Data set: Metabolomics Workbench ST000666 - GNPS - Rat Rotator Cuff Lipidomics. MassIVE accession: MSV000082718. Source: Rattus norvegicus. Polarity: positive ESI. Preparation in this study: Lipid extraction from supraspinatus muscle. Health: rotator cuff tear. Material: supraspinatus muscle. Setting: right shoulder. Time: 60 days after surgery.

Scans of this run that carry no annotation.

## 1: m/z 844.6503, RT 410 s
• 184.0727 — 75
• 185.0760 — 15
• 186.0773 — 6
• 526.3748 — 1
• 786.5976 — 100
• 810.0269 — 1
• 811.6102 — 5
• 812.6060 — 100
• 844.6490 — 16

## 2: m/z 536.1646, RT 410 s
• 147.0624 — 17
• 149.0422 — 8
• 221.0810 — 7
• 223.0599 — 4
• 252.2621 — 12
• 256.2659 — 5
• 264.2663 — 100
• 281.0512 — 42
• 282.2751 — 22
• 283.0402 — 3
• 297.0872 — 5
• 299.0612 — 41
• 326.9639 — 6
• 415.0308 — 18
• 503.1035 — 46
• 519.1421 — 17
• 520.5072 — 77
• 536.1625 — 55

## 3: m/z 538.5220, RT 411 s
• 252.2668 — 10
• 264.2678 — 86
• 281.0505 — 17
• 282.2752 — 13
• 283.0327 — 5
• 299.0612 — 46
• 344.9740 — 14
• 359.0232 — 4
• 415.0298 — 18
• 490.4901 — 5
• 502.4972 — 10
• 503.1076 — 24
• 505.1243 — 9
• 519.1311 — 15
• 520.5035 — 100
• 536.1583 — 34
• 536.1942 — 9
• 538.5159 — 11

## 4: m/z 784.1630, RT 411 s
• 184.0715 — 4
• 292.2951 — 2
• 361.2704 — 1
• 387.2879 — 57
• 390.2750 — 22
• 416.2878 — 1
• 510.2968 — 3
• 635.5359 — 17
• 758.5394 — 2
• 776.5566 — 100

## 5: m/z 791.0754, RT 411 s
• 184.0726 — 97
• 185.0754 — 34
• 186.0766 — 18
• 187.0802 — 2
• 525.3797 — 1
• 605.5433 — 1
• 787.6026 — 3
• 788.6031 — 100

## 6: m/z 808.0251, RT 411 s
• 184.0720 — 18
• 185.0759 — 7
• 186.0771 — 5
• 187.0801 — 1
• 652.5326 — 2
• 786.5950 — 2
• 787.5981 — 2
• 788.6024 — 26
• 790.6086 — 100

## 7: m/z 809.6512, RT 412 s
• 146.9809 — 2
• 184.0719 — 40
• 185.0750 — 4
• 186.0760 — 2
• 604.5317 — 2
• 625.5137 — 1
• 626.5151 — 6
• 651.5259 — 2
• 652.5404 — 3
• 749.4919 — 1
• 750.5070 — 11
• 786.5989 — 2
• 787.5939 — 3
• 787.6232 — 1
• 788.5978 — 28
• 790.6100 — 100
• 807.5912 — 28
• 809.6439 — 55

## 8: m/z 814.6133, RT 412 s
• 184.0725 — 81
• 185.0755 — 5
• 186.0763 — 4
• 524.3659 — 2
• 526.3251 — 1
• 651.5253 — 1
• 673.5120 — 5
• 771.4869 — 3
• 810.5972 — 58
• 812.0335 — 1
• 814.6127 — 100

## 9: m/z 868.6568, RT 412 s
• 184.0714 — 23
• 649.5110 — 10
• 673.5144 — 5
• 673.5406 — 1
• 771.4693 — 1
• 771.4955 — 2
• 773.5112 — 7
• 810.5956 — 100
• 813.6067 — 5
• 814.5309 — 20
• 814.6119 — 70
• 832.5748 — 47
• 868.6537 — 16

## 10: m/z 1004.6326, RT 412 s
• 184.0721 — 21
• 649.5132 — 2
• 673.5151 — 2
• 683.5978 — 1
• 771.4761 — 1
• 773.5024 — 2
• 808.0653 — 1
• 810.5956 — 100
• 813.6073 — 3
• 814.5364 — 8
• 814.6138 — 26
• 832.5770 — 19
• 868.5690 — 1
• 868.6016 — 1
• 868.6459 — 5
• 1004.6243 — 7

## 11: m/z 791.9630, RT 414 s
• 184.0725 — 24
• 185.0754 — 12
• 186.0768 — 8
• 187.0793 — 1
• 606.5458 — 1
• 650.5162 — 3
• 651.5325 — 15
• 789.6071 — 100

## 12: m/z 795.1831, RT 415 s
• 184.0719 — 7
• 341.3035 — 3
• 354.2799 — 2
• 385.2726 — 1
• 649.4783 — 1
• 651.5318 — 100
• 652.5333 — 8
• 653.5402 — 68
• 654.5443 — 27
• 786.6002 — 2
• 792.5541 — 3

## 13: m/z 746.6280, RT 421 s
• 184.0727 — 21
• 185.0753 — 2
• 603.5319 — 16
• 603.6234 — 1
• 604.5352 — 31
• 605.5368 — 100
• 720.5883 — 5
• 744.2192 — 2

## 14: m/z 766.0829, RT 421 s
• 184.0729 — 17
• 185.0770 — 1
• 378.2733 — 2
• 379.2778 — 2
• 387.2884 — 5
• 388.2913 — 6
• 603.5299 — 10
• 604.5354 — 16
• 605.5389 — 100
• 624.5381 — 2
• 746.5991 — 22

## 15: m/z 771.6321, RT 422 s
• 184.0723 — 5
• 342.3074 — 1
• 343.3097 — 1
• 387.2862 — 1
• 388.2922 — 2
• 604.5345 — 2
• 605.5390 — 10
• 628.5349 — 7
• 629.5430 — 13
• 630.5481 — 100
• 746.5981 — 3
• 765.5560 — 6

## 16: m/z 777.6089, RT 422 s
• 184.0729 — 49
• 185.0761 — 3
• 186.0772 — 2
• 385.2729 — 47
• 386.2759 — 55
• 387.2868 — 7
• 388.2912 — 8
• 390.2752 — 4
• 391.2794 — 4
• 392.2917 — 28
• 393.2944 — 24
• 509.2834 — 3
• 635.5314 — 2
• 636.5397 — 25
• 719.5756 — 3
• 759.5468 — 4
• 774.5975 — 100
• 775.1039 — 2

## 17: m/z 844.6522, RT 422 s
• 184.0726 — 14
• 649.5148 — 2
• 659.5950 — 1
• 777.5591 — 2
• 786.5982 — 100
• 790.5676 — 13
• 844.6445 — 25

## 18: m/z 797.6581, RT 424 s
• 184.0728 — 18
• 185.0748 — 2
• 341.3031 — 1
• 356.2948 — 1
• 387.2868 — 1
• 653.5474 — 100
• 654.5494 — 4
• 655.5536 — 4
• 656.5558 — 19
• 794.5804 — 9

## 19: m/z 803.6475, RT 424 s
• 184.0723 — 27
• 185.0756 — 5
• 186.0763 — 2
• 413.3034 — 1
• 603.5294 — 2
• 604.5330 — 8
• 653.5461 — 29
• 654.5527 — 7
• 655.5536 — 6
• 656.5560 — 31
• 738.5126 — 1
• 744.5551 — 1
• 744.5874 — 2
• 745.5869 — 27
• 796.5942 — 1
• 797.5442 — 3
• 797.6199 — 100

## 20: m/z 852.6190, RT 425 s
• 184.0726 — 27
• 185.0770 — 2
• 463.3270 — 2
• 630.5457 — 2
• 631.6196 — 2
• 649.6307 — 2
• 653.5452 — 21
• 760.5784 — 3
• 771.6072 — 10
• 792.5209 — 2
• 793.5014 — 2
• 794.6003 — 100
• 811.6811 — 6
• 818.6002 — 83
• 829.4793 — 3
• 829.5542 — 11
• 829.6274 — 6
• 829.6749 — 24

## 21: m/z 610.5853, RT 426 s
• 59.0635 — 29
• 263.2354 — 2
• 264.2674 — 2
• 309.2384 — 1
• 311.2580 — 28
• 312.2596 — 3
• 313.2649 — 2
• 337.2726 — 30
• 338.2768 — 3
• 339.2820 — 4
• 534.5235 — 4
• 571.6764 — 1
• 573.4857 — 49
• 575.4948 — 9
• 591.4955 — 12
• 593.5021 — 3
• 608.5220 — 25
• 610.5858 — 100

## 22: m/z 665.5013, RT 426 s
• 264.2709 — 5
• 311.2561 — 11
• 312.2603 — 4
• 313.2594 — 2
• 337.2730 — 14
• 338.2771 — 3
• 339.2806 — 4
• 534.5225 — 5
• 573.4857 — 25
• 575.4916 — 11
• 591.4901 — 3
• 591.5115 — 1
• 593.4999 — 3
• 608.5252 — 12
• 610.5057 — 2
• 610.5334 — 3
• 610.5834 — 100
• 647.4742 — 1

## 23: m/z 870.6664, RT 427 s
• 184.0724 — 14
• 665.5490 — 2
• 762.5972 — 1
• 806.5656 — 2
• 812.6123 — 100
• 820.6164 — 12
• 848.6138 — 15
• 870.6650 — 17

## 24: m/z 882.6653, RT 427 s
• 184.0724 — 12
• 812.6131 — 100
• 820.6180 — 3
• 824.6119 — 22
• 848.6133 — 5
• 870.6686 — 9
• 882.6658 — 5

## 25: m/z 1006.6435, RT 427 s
• 184.0727 — 8
• 810.0424 — 1
• 812.6135 — 100
• 824.6126 — 15
• 848.6089 — 2
• 870.6665 — 2
• 882.6641 — 3
• 1006.6421 — 25

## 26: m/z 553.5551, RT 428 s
• 195.0341 — 1
• 237.0832 — 1
• 252.2670 — 4
• 253.2710 — 4
• 264.2680 — 42
• 265.2713 — 44
• 266.2747 — 3
• 282.2777 — 4
• 283.2819 — 5
• 505.5155 — 2
• 516.5107 — 2
• 517.5161 — 10
• 518.5116 — 1
• 535.5259 — 100
• 536.5294 — 16

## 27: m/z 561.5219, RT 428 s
• 252.2672 — 5
• 253.2701 — 4
• 264.2680 — 47
• 265.2713 — 45
• 279.2670 — 3
• 282.2776 — 5
• 283.2839 — 7
• 305.2818 — 2
• 505.5126 — 3
• 517.5150 — 9
• 518.5170 — 2
• 534.5325 — 3
• 535.5253 — 100
• 536.5294 — 9
• 553.5317 — 14
• 561.5206 — 47

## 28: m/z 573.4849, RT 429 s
• 252.2693 — 3
• 253.2729 — 3
• 264.2665 — 25
• 265.2711 — 23
• 279.2689 — 5
• 282.2718 — 3
• 283.2852 — 5
• 287.2702 — 7
• 289.2791 — 2
• 305.2806 — 3
• 505.5120 — 4
• 517.5125 — 12
• 533.8408 — 2
• 535.5237 — 100
• 536.5181 — 8
• 553.5283 — 10
• 561.5198 — 68
• 573.4870 — 63

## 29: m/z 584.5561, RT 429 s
• 252.2704 — 3
• 264.2683 — 21
• 265.2697 — 23
• 279.2739 — 5
• 282.2683 — 7
• 282.2887 — 4
• 499.4500 — 3
• 505.5020 — 4
• 517.5175 — 9
• 535.5262 — 79
• 535.5704 — 3
• 536.5263 — 4
• 553.5373 — 15
• 561.5216 — 85
• 566.5469 — 11
• 566.5658 — 4
• 573.4825 — 100
• 584.5620 — 30

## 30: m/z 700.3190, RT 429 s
• 264.2668 — 15
• 264.2846 — 7
• 265.2707 — 17
• 279.2698 — 8
• 282.2790 — 6
• 283.2804 — 5
• 284.2856 — 5
• 300.2908 — 5
• 517.5118 — 13
• 535.5253 — 97
• 536.5289 — 7
• 553.5295 — 14
• 561.4929 — 8
• 561.5237 — 66
• 566.5516 — 29
• 573.4844 — 100
• 584.5173 — 3
• 584.5538 — 62

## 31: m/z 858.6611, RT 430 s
• 184.0726 — 27
• 294.3166 — 2
• 307.2973 — 1
• 385.2712 — 26
• 392.2909 — 8
• 635.5401 — 4
• 758.5441 — 1
• 776.5621 — 3
• 790.5040 — 1
• 798.5129 — 2
• 799.5312 — 1
• 800.6142 — 100
• 850.5491 — 2
• 850.6266 — 80
• 858.6645 — 19

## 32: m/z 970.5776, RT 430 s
• 184.0729 — 9
• 195.0347 — 6
• 385.2713 — 14
• 392.2912 — 9
• 508.2834 — 1
• 635.5382 — 5
• 776.5540 — 41
• 798.5280 — 2
• 799.5202 — 1
• 800.6111 — 100
• 850.5512 — 1
• 850.6285 — 36
• 858.5970 — 10
• 858.6618 — 13
• 970.5836 — 38

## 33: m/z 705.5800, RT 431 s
• 307.2987 — 14
• 313.2746 — 1
• 314.2758 — 3
• 315.2813 — 1
• 337.2724 — 3
• 338.2792 — 4
• 340.2893 — 2
• 341.2982 — 1
• 365.2625 — 1
• 391.2792 — 2
• 508.2809 — 7
• 563.5364 — 21
• 564.5400 — 94
• 600.5031 — 3
• 618.5130 — 4
• 635.4757 — 2
• 635.5351 — 100
• 703.3146 — 2

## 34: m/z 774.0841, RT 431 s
• 184.0733 — 12
• 332.2940 — 1
• 341.3047 — 4
• 629.5475 — 100
• 632.5597 — 1
• 770.5862 — 35

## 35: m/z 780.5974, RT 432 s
• 184.0735 — 8
• 387.2831 — 9
• 388.2881 — 14
• 389.3013 — 16
• 390.2778 — 6
• 390.3079 — 15
• 391.2806 — 6
• 391.3100 — 11
• 392.2866 — 7
• 393.2950 — 6
• 394.2978 — 4
• 611.5370 — 16
• 629.5488 — 53
• 637.5498 — 7
• 638.5547 — 11
• 639.5621 — 100
• 770.5823 — 23
• 773.6186 — 22

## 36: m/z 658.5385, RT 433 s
• 145.1033 — 3
• 175.1486 — 2
• 177.1630 — 3
• 189.1615 — 2
• 201.1631 — 3
• 203.1788 — 7
• 269.2243 — 9
• 285.2243 — 4
• 287.2350 — 11
• 337.2730 — 79
• 339.2878 — 32
• 359.2571 — 7
• 361.2724 — 13
• 361.2892 — 3
• 549.4595 — 3
• 623.5084 — 19
• 641.5068 — 43
• 658.5341 — 100

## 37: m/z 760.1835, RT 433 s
• 184.0734 — 100
• 185.0762 — 1
• 203.1805 — 1
• 267.2090 — 1
• 269.2264 — 3
• 285.2234 — 2
• 287.2378 — 4
• 337.2723 — 28
• 339.2900 — 11
• 359.2584 — 2
• 361.2730 — 5
• 617.5537 — 1
• 618.5568 — 6
• 619.5456 — 1
• 623.5021 — 10
• 641.5141 — 13
• 658.5338 — 31
• 741.6310 — 1

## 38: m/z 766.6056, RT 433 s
• 184.0737 — 58
• 185.0765 — 4
• 186.0776 — 4
• 187.0816 — 1
• 378.2754 — 3
• 389.3037 — 6
• 492.3394 — 1
• 506.3576 — 1
• 510.3559 — 1
• 524.3691 — 1
• 579.5366 — 1
• 611.5388 — 1
• 625.5323 — 5
• 762.5984 — 39
• 764.1756 — 1
• 766.5944 — 100

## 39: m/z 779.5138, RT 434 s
• 184.0735 — 2
• 386.2756 — 2
• 387.2885 — 24
• 388.2923 — 26
• 389.3041 — 7
• 390.2771 — 3
• 390.3069 — 7
• 391.2790 — 2
• 392.2914 — 12
• 393.2945 — 10
• 625.5322 — 2
• 637.5523 — 10
• 638.5562 — 100
• 761.5615 — 2
• 762.6008 — 3
• 766.5244 — 3
• 766.5961 — 26
• 777.1140 — 2

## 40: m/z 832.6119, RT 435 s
• 184.0732 — 15
• 185.0763 — 2
• 385.2720 — 4
• 418.3053 — 2
• 649.5182 — 2
• 661.5503 — 1
• 744.5748 — 2
• 773.4992 — 1
• 774.5942 — 4
• 785.5828 — 2
• 785.6500 — 5
• 801.6196 — 4
• 802.6185 — 100

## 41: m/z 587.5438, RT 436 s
• 69.0710 — 2
• 95.0847 — 2
• 123.1179 — 2
• 135.1158 — 1
• 149.1297 — 1
• 153.1310 — 2
• 195.0356 — 100
• 287.2324 — 6
• 305.2836 — 4
• 307.2991 — 9
• 361.2708 — 1
• 441.2493 — 5
• 482.7581 — 3
• 484.2794 — 100
• 484.3338 — 2
• 569.5197 — 8

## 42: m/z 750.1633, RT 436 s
• 299.2593 — 5
• 313.2746 — 15
• 327.2949 — 2
• 335.2601 — 2
• 339.2883 — 2
• 378.2814 — 4
• 392.3113 — 2
• 484.2751 — 4
• 505.4149 — 3
• 525.4909 — 3
• 543.4688 — 2
• 587.5434 — 2
• 599.4913 — 13
• 599.5127 — 15
• 617.4610 — 3
• 617.5128 — 100
• 675.5570 — 9
• 690.5413 — 29

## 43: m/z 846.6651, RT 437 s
• 184.0732 — 18
• 786.1218 — 1
• 788.6106 — 100
• 811.6639 — 10
• 846.6646 — 21

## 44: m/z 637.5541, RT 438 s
• 121.1005 — 1
• 253.2540 — 2
• 294.3140 — 3
• 299.2585 — 7
• 307.2986 — 14
• 311.2409 — 2
• 313.2719 — 2
• 337.2732 — 6
• 339.2851 — 2
• 392.2888 — 7
• 535.4676 — 2
• 561.4855 — 12
• 579.5306 — 96
• 596.5191 — 6
• 602.5045 — 3
• 619.5389 — 2
• 620.5241 — 3
• 637.5532 — 100

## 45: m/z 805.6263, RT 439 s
• 203.1796 — 5
• 269.2267 — 3
• 294.3163 — 11
• 307.3004 — 5
• 361.2736 — 73
• 387.2883 — 6
• 388.2916 — 7
• 392.2924 — 46
• 416.3236 — 2
• 418.3073 — 3
• 419.3127 — 2
• 466.3239 — 2
• 606.5491 — 6
• 611.5393 — 20
• 664.5716 — 6
• 734.5543 — 3
• 747.5750 — 5
• 752.5558 — 100

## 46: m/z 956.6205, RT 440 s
• 184.0726 — 13
• 361.2741 — 9
• 387.2888 — 9
• 388.2904 — 9
• 392.2916 — 7
• 415.3186 — 3
• 416.3246 — 4
• 418.3103 — 5
• 419.3111 — 3
• 606.5536 — 11
• 611.5320 — 5
• 664.5710 — 7
• 747.5934 — 4
• 752.5577 — 32
• 762.5968 — 100
• 805.4958 — 3
• 805.5892 — 91
• 956.6248 — 28

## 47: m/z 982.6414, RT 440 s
• 184.0728 — 10
• 762.5955 — 9
• 788.6132 — 100
• 805.5945 — 3
• 956.6271 — 2
• 982.6420 — 30

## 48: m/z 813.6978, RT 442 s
• 184.0737 — 100
• 185.0764 — 23
• 186.0780 — 6
• 385.2731 — 2
• 386.2777 — 3
• 754.5276 — 2
• 790.6184 — 5
• 791.6212 — 79
• 795.6622 — 3
• 811.0483 — 3

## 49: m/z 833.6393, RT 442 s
• 184.0734 — 15
• 185.0761 — 3
• 650.5166 — 1
• 650.5809 — 9
• 774.5728 — 15
• 775.6067 — 2
• 791.6240 — 1
• 812.6700 — 1
• 813.6427 — 100
• 833.6459 — 78

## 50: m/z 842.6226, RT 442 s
• 184.0726 — 4
• 197.0795 — 1
• 605.5572 — 1
• 606.5433 — 1
• 650.5073 — 1
• 650.5806 — 13
• 701.5378 — 2
• 774.5753 — 22
• 775.6009 — 1
• 784.5805 — 12
• 799.5211 — 1
• 813.6371 — 33
• 825.5981 — 2
• 833.6462 — 100

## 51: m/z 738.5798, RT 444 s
• 126.0222 — 2
• 171.1147 — 2
• 227.1824 — 3
• 239.2395 — 2
• 257.2470 — 2
• 283.2415 — 2
• 293.2267 — 7
• 311.2371 — 7
• 313.2734 — 100
• 385.2716 — 19
• 613.5705 — 6
• 623.4990 — 16
• 624.6064 — 6
• 641.5110 — 18
• 655.5666 — 7
• 658.5349 — 73
• 695.4946 — 3
• 738.5790 — 49

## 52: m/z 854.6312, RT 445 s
• 184.0735 — 9
• 185.0746 — 2
• 615.5168 — 1
• 627.5361 — 1
• 655.5640 — 33
• 656.5870 — 2
• 657.5673 — 25
• 677.5452 — 8
• 739.5178 — 2
• 755.5097 — 1
• 759.5283 — 2
• 760.5815 — 26
• 775.5271 — 5
• 796.5835 — 25
• 798.6020 — 37
• 817.6267 — 1
• 818.5735 — 100
• 854.6365 — 34

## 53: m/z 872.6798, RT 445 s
• 184.0726 — 14
• 655.5648 — 6
• 657.5706 — 2
• 677.5440 — 1
• 687.6245 — 5
• 760.5831 — 3
• 796.5927 — 5
• 798.6006 — 4
• 812.0459 — 1
• 814.6290 — 100
• 818.5692 — 11
• 854.6366 — 7
• 872.6804 — 28

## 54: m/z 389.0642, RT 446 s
• 116.9682 — 12
• 134.9778 — 2
• 152.9885 — 1
• 195.0358 — 100
• 329.0059 — 1
• 339.2892 — 8
• 371.0530 — 17
• 389.0618 — 5

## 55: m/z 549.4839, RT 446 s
• 95.0859 — 1
• 195.0361 — 3
• 237.2198 — 1
• 239.2380 — 1
• 252.2680 — 4
• 253.2720 — 3
• 264.2684 — 44
• 265.2715 — 36
• 282.2782 — 5
• 283.2820 — 5
• 284.2957 — 1
• 371.0539 — 2
• 445.3650 — 2
• 519.5333 — 2
• 530.5281 — 4
• 531.5279 — 9
• 547.8126 — 1
• 549.4911 — 100

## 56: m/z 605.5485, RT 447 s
• 285.2461 — 1
• 311.2590 — 7
• 313.2722 — 10
• 339.2918 — 1
• 549.4830 — 50
• 550.5128 — 1
• 567.4937 — 3
• 584.5266 — 8
• 584.5653 — 1
• 588.5471 — 2
• 589.4805 — 100
• 589.5337 — 46
• 605.5458 — 51

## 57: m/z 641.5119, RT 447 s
• 201.1605 — 3
• 293.2263 — 5
• 311.2507 — 15
• 313.2746 — 25
• 339.2887 — 3
• 411.0393 — 5
• 549.4871 — 55
• 584.5262 — 11
• 587.4960 — 5
• 589.4287 — 2
• 589.4778 — 80
• 589.5339 — 51
• 603.6368 — 4
• 605.4409 — 4
• 605.4680 — 5
• 605.5470 — 100
• 623.5026 — 2
• 641.5070 — 62

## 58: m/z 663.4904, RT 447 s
• 293.2318 — 3
• 311.2359 — 5
• 311.2639 — 3
• 313.2718 — 13
• 385.2682 — 2
• 549.4860 — 30
• 549.5305 — 3
• 551.3278 — 3
• 584.5265 — 4
• 589.4749 — 48
• 589.5330 — 29
• 605.4398 — 3
• 605.5463 — 57
• 607.4080 — 3
• 639.4884 — 3
• 641.5101 — 60
• 661.3777 — 2
• 663.4869 — 100

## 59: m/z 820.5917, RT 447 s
• 184.0728 — 25
• 385.2733 — 6
• 392.2943 — 3
• 635.5325 — 2
• 641.5143 — 2
• 663.4921 — 4
• 679.5626 — 29
• 733.5058 — 2
• 762.5988 — 27
• 776.5324 — 4
• 776.6122 — 100
• 820.5949 — 77

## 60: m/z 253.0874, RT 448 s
• 59.0639 — 38
• 88.9382 — 2
• 116.9687 — 34
• 134.9777 — 3
• 152.9891 — 2
• 195.0359 — 100
• 237.0821 — 6
• 253.0890 — 7
